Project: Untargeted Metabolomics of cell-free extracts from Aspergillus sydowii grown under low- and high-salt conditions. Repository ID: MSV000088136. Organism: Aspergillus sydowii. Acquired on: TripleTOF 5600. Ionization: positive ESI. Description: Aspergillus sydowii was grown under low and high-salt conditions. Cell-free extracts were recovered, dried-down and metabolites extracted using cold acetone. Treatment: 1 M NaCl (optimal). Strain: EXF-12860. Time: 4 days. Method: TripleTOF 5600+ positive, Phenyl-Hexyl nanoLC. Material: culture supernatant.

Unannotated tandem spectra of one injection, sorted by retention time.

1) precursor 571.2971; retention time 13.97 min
strong (>30%): 130.0653 286.1547
medium (5-30%): 132.0814 285.0888 415.1978 553.2158
weak (<5%): 159.0877 216.1312 287.1010 301.0511 324.1014 325.1283 343.0693 415.1719 431.2125 507.2593 530.1993 553.2965 569.4719

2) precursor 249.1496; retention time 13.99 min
strong (>30%): 249.1476
medium (5-30%): 120.0807 121.0832 176.1345 207.0835 219.1482 221.1532
weak (<5%): 72.0816 75.0268 122.0894 129.0647 157.1053 174.1281 175.1358 185.1288 189.1252 203.0850 204.1359 220.1575 231.1179 231.1322 247.1449

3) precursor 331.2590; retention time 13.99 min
strong (>30%): 331.2585
medium (5-30%): 88.0757 270.2087 285.0886 313.2440
weak (<5%): 123.1141 137.0512 202.1128 208.1612 226.1802 232.1354 245.1596 252.2038 268.9892 269.0114 284.1810 285.1100 285.1765 303.1085 313.0520 313.2649 314.2263

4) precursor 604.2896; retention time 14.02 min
strong (>30%): 568.3677 604.2981
medium (5-30%): 360.1688 390.1745
weak (<5%): 216.1216 486.2890

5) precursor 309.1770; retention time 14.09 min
strong (>30%): 309.1784
medium (5-30%): 59.0519 117.0909 146.0575 175.1321 183.1124 196.0942 202.1073 221.1549 273.1877 291.1942
weak (<5%): 123.1150 143.0946 165.0881 193.1375 233.1779 245.1469 249.1132 254.8671 261.0948 272.8765 291.1151

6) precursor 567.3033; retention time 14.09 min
strong (>30%): 485.2863 567.3029
medium (5-30%): 133.0870 284.1853
weak (<5%): 89.0614 123.1136 166.1580 177.1080 243.1228 245.1520 283.1672 285.1797 383.1595 445.2646 565.5382

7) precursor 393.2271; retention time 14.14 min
strong (>30%): 123.1160 143.0942 202.1072 216.1236 346.1526 347.1665
medium (5-30%): 145.0511 159.0667 190.1248 209.1062 215.1182 227.1401 228.1199 234.1515 245.1420 289.1319 310.1863 322.6763 323.1815 324.2178 360.1561 361.1748

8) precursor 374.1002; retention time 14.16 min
strong (>30%): 358.0708
medium (5-30%): 123.1175 202.1095 240.0925 268.9950 270.0000 286.1447 310.0880 357.0673
weak (<5%): 73.0476 74.0518 81.0719 143.0916 216.1240 246.1393 258.0909 261.1416 282.0540 284.1856 285.1896 324.2084 328.0864

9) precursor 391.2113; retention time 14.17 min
strong (>30%): 149.0251 202.1069 284.1569 391.2061
medium (5-30%): 123.1183 143.0915 145.0511 167.0333 203.1201 207.0990 216.1201 227.1346 243.1395 245.1487 250.1544 271.1662 284.6855 291.1935 324.2218 345.1465 373.0829 373.1814

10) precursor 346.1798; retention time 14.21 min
strong (>30%): 346.1818
medium (5-30%): 120.0583 123.1154 143.0928 156.1393 202.1110 302.1951
weak (<5%): 74.0630 100.0748 100.0809 115.0408 137.0593 146.0777 146.0905 160.1359 184.1329 191.1129 202.1170 227.1395 284.1817 315.1745 328.1572

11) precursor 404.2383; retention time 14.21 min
strong (>30%): 132.1025 133.1056 202.1454 203.1474
medium (5-30%): 86.0964 123.1211 156.1386 157.1477 159.0611 184.1329 185.1350 202.1042 404.2444
weak (<5%): 87.1027 133.0458 143.0979 184.1205

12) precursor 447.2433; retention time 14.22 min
strong (>30%): 246.1073 343.0197 427.2418
medium (5-30%): 156.1377 326.9856 331.1919 341.0136 342.0289
weak (<5%): 73.0503 135.0793 147.0661 202.1065 224.1422 245.1522 246.1436 341.0290 342.0081 377.2016 429.2468 431.0644 431.0852 431.1046

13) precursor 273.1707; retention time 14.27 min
strong (>30%): 227.1755
medium (5-30%): 191.1404 199.1809 219.1382 237.1476 255.1616
weak (<5%): 132.1013 133.1044 154.1625 159.1180 173.1315 182.1481 201.1255 227.0134 255.1054

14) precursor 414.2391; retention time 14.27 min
strong (>30%): 202.1070 227.1726 326.1045 327.0995 368.1035 396.1640
medium (5-30%): 123.1159 213.0855 216.1294 224.1258 228.1808 243.1438 245.1425 270.0372 270.0701 271.0336 283.0732 285.1854 322.1025 332.1194 373.1431 396.2216

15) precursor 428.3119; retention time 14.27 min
strong (>30%): 132.1012 202.1423 235.1066
medium (5-30%): 86.0975 120.0803 123.1131 133.0854 156.1382 166.0860 175.0807 184.1314 202.1042 217.0965 227.1744 263.0979 263.1105 313.1465 328.6922 373.1955
weak (<5%): 143.0939 172.0744 329.0954

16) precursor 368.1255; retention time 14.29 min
strong (>30%): 327.0974
medium (5-30%): 202.1090 283.1132 299.1098 345.1195
weak (<5%): 123.1173 143.0928 145.0479 184.1309 216.1137 265.0651 266.0341 281.1000 285.1955 301.1212 322.1021 326.1053 350.2444

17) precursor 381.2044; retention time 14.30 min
strong (>30%): 202.1116 227.1757 346.1498 363.1789 381.2025
medium (5-30%): 120.0584 123.1160 143.0903 159.0674 208.9633 216.1226 243.1436 250.1348 266.0359 274.1422 284.1838 285.1873 320.1355 322.1105 360.1432 360.1673 363.2330

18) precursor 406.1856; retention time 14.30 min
strong (>30%): 206.0816 406.1868
medium (5-30%): 205.0455 205.0577 224.0940 227.1766 228.1823 308.1580 370.1726
weak (<5%): 123.1215 131.0611 202.1117 228.1686 284.6847 285.7008 288.1643 360.1905

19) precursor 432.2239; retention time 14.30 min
strong (>30%): 432.2237
medium (5-30%): 202.1091 270.0252 284.1832 326.1299 341.2101 396.2616 414.2009
weak (<5%): 143.0993 156.1417 184.1327 191.1236 200.1239 213.0025 227.1859 245.1387 326.1448 327.0895 332.7091 340.1421 391.7246 414.1780

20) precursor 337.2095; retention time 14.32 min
strong (>30%): 249.1576 337.2101
medium (5-30%): 123.1148 143.0956 145.0499 171.1129 187.1316 202.0988 202.1084 227.1390 227.1766 245.1533 284.1796 284.6906 291.1548 296.1602 301.1577 309.1582 309.1935 319.1678 319.1898
weak (<5%): 202.1221

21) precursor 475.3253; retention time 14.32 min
strong (>30%): 249.1561 261.1512
medium (5-30%): 202.1160 216.1213 220.1282 227.1766 260.1494 286.1638 384.7362 457.2966
weak (<5%): 123.1199 199.1808 200.1552 221.1257 250.0184 256.1701 267.1668 298.1330 299.1997 317.1492 387.1902 429.0765

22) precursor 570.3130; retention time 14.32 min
strong (>30%): 450.1911 506.2545
medium (5-30%): 366.1776 393.1237 394.1184 421.2010 449.1792 463.2078 524.2556 524.2780
weak (<5%): 297.1557 327.0909 394.1324 394.1776 395.1956 434.2046 463.1846 468.1967 491.1893 510.2443 524.3049 570.3068

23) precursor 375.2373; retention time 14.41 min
strong (>30%): 375.2355
medium (5-30%): 123.1183 143.0960 202.1087 270.9966 285.1845 359.0680
weak (<5%): 145.0496 184.1336 193.1412 203.1136 227.1422 245.1351 269.0013 270.0116 284.1854 287.1069 302.1942 324.2197 346.1546 357.1598 357.2074

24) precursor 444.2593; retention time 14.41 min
strong (>30%): 444.2579
medium (5-30%): 216.1228 230.1378
weak (<5%): 123.1145 129.0520 159.0634 168.1775 173.0770 176.0885 190.1078 242.1350 256.1545 256.1716 284.1794 298.2101 312.2128 426.2417

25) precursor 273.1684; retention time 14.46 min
strong (>30%): 227.1751 273.1670
medium (5-30%): 182.1512 191.1421 209.1181 219.1344 237.1504 255.1172 255.1609 255.1832
weak (<5%): 86.0955 101.0585 109.1012 125.0997 137.1376 173.1301 177.1248 190.9831 201.1052 202.1071 232.0154 245.1277

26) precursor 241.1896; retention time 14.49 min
strong (>30%): 207.1369 224.1615
medium (5-30%): 142.1226 149.1133 153.1308 161.1335 165.1159 167.0831 171.1167 177.1235 177.1602 189.1255 195.1446 199.0758 213.1535 223.0571 223.0865 223.1102 223.1256 223.1688 223.2047 224.1781

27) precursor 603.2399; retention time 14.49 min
strong (>30%): 240.1053 413.1529 430.1671 470.1718 528.2205 567.3495 603.2480
medium (5-30%): 214.1304 258.1160 298.1521 356.1673 369.1595 373.1786 387.1635 395.1229 412.1603 413.1333 444.1999 487.2074 528.1971 567.3812 585.2483

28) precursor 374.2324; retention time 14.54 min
strong (>30%): 316.1905 358.0681
medium (5-30%): 73.0486 123.1178 143.0934 166.0841 174.1257 202.1052 227.1310 231.1423 259.1497 267.0014 267.9971 268.9925 269.9939 275.1386 284.0440 324.2138 356.0927 356.1437
weak (<5%): 184.1326 354.2229

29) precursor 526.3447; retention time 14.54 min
strong (>30%): 130.0650 300.1685
medium (5-30%): 132.0804 227.1736 354.0859
weak (<5%): 123.1225 245.1579 300.2048 409.2494 416.2288 485.2821 508.2826

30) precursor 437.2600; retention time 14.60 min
strong (>30%): 89.0616 133.0878 177.1078 202.1077 327.2036
medium (5-30%): 73.0282 87.0469 137.0651 143.1034 183.1054 184.1301 195.1247 202.1220 232.1311 243.1463 250.1389 284.1850 365.2346 402.2090 420.2135 434.7838
weak (<5%): 159.1145
